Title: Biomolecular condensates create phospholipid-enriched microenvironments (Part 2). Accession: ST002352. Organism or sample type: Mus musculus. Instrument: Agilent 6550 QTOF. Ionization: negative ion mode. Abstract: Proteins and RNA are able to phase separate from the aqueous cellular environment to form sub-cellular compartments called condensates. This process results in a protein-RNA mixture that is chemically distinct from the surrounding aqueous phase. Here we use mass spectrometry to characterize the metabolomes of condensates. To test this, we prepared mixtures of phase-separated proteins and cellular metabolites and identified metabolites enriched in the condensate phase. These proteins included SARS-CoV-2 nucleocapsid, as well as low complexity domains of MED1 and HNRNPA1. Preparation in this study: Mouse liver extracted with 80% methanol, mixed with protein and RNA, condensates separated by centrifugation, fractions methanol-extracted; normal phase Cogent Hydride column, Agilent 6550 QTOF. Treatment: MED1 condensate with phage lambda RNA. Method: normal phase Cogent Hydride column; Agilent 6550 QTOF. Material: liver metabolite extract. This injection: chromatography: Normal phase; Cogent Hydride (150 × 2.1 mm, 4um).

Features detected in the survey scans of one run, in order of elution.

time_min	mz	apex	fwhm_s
1.52	135.971	1.5e4	12
1.52	236.999	1.3e4	39
1.52	508.035	1.2e4	9
1.52	285.999	1.2e4	13
1.52	498.020	1.1e4	12
1.52	797.027	1.1e4	12
1.54	438.283	3.1e4	11
1.54	218.965	2.4e4	34
1.54	415.177	1.8e4	8
1.54	525.019	1.6e4	61
1.54	435.083	1.6e4	21
1.54	302.014	1.5e4	8
1.54	138.986	1.4e4	6
1.54	627.583	1.3e4	12
1.54	416.088	1.3e4	16
1.54	402.010	1.2e4	7
1.54	530.022	1.1e4	9
1.55	437.138	3.9e4	7
1.55	403.066	3.3e4	8
1.55	375.982	2.3e4	21
1.55	267.013	2.1e4	12
1.55	433.282	1.8e4	7
1.55	335.005	1.8e4	30
1.55	473.216	1.7e4	7
1.55	303.001	1.6e4	8
1.55	447.307	1.6e4	6
1.55	449.278	1.5e4	5
1.55	329.234	1.4e4	5
1.55	100.961	1.3e4	9
1.55	270.996	1.3e4	5
1.55	783.026	1.1e4	14
1.55	392.007	1.1e4	6
1.55	779.028	1.1e4	10
1.57	317.037	3.1e4	11
1.57	170.990	1.6e4	10
1.57	235.998	1.6e4	12
1.57	331.000	1.3e4	26
1.57	353.138	1.3e4	6
1.57	168.008	1.1e4	9
1.57	683.645	1.1e4	8
1.59	434.269	4.3e4	9
1.59	450.265	1.9e4	11
1.59	429.007	1.5e4	39
1.59	222.950	1.5e4	12
1.59	309.102	1.4e4	43
1.59	455.207	1.3e4	9
1.59	459.220	1.2e4	4
1.59	332.012	1.1e4	7
1.59	401.178	1.1e4	4
1.59	638.025	1.0e4	4
1.60	108.902	4.1e4	23
1.60	452.277	3.6e4	10
1.60	289.169	3.5e4	4
1.60	110.899	3.5e4	21
1.60	457.220	2.8e4	7
1.60	92.928	2.6e4	21
1.60	172.958	2.6e4	14
1.60	399.179	2.3e4	8
1.60	94.925	1.8e4	19
1.60	411.180	1.8e4	6
1.60	393.996	1.8e4	25
1.60	235.954	1.6e4	9
1.60	173.057	1.5e4	11
1.60	469.220	1.5e4	7
1.60	212.930	1.5e4	14
1.60	599.552	1.4e4	12
1.60	641.598	1.2e4	11
1.60	669.630	1.2e4	9
1.60	396.008	1.1e4	4
1.60	487.231	1.1e4	5
1.62	211.932	2.2e4	16
1.62	381.180	2.1e4	4
1.62	299.160	1.8e4	4
1.62	381.006	1.6e4	45
1.62	215.067	1.5e4	15
1.62	454.277	1.4e4	6
1.62	655.615	1.2e4	9
1.64	190.960	2.7e4	4
1.64	286.912	1.4e4	9
1.64	373.260	1.3e4	6
1.64	333.155	1.2e4	6
1.64	837.028	1.0e4	7
1.65	245.103	2.8e4	4
1.65	489.343	2.7e4	4
1.65	424.301	2.0e4	11
1.65	205.035	1.7e4	22
1.65	193.981	1.4e4	5
1.65	292.988	1.3e4	5
1.65	126.905	1.2e4	9
1.67	258.921	3.4e4	5
1.67	140.977	3.1e4	9
1.67	252.942	2.0e4	4
1.67	195.977	1.8e4	6
1.67	329.922	1.7e4	4
1.67	276.932	1.6e4	4
1.67	268.901	1.5e4	6
1.69	218.942	3.0e4	33
1.69	87.972	1.9e4	7
1.69	955.979	1.6e4	30
1.69	89.970	1.5e4	5
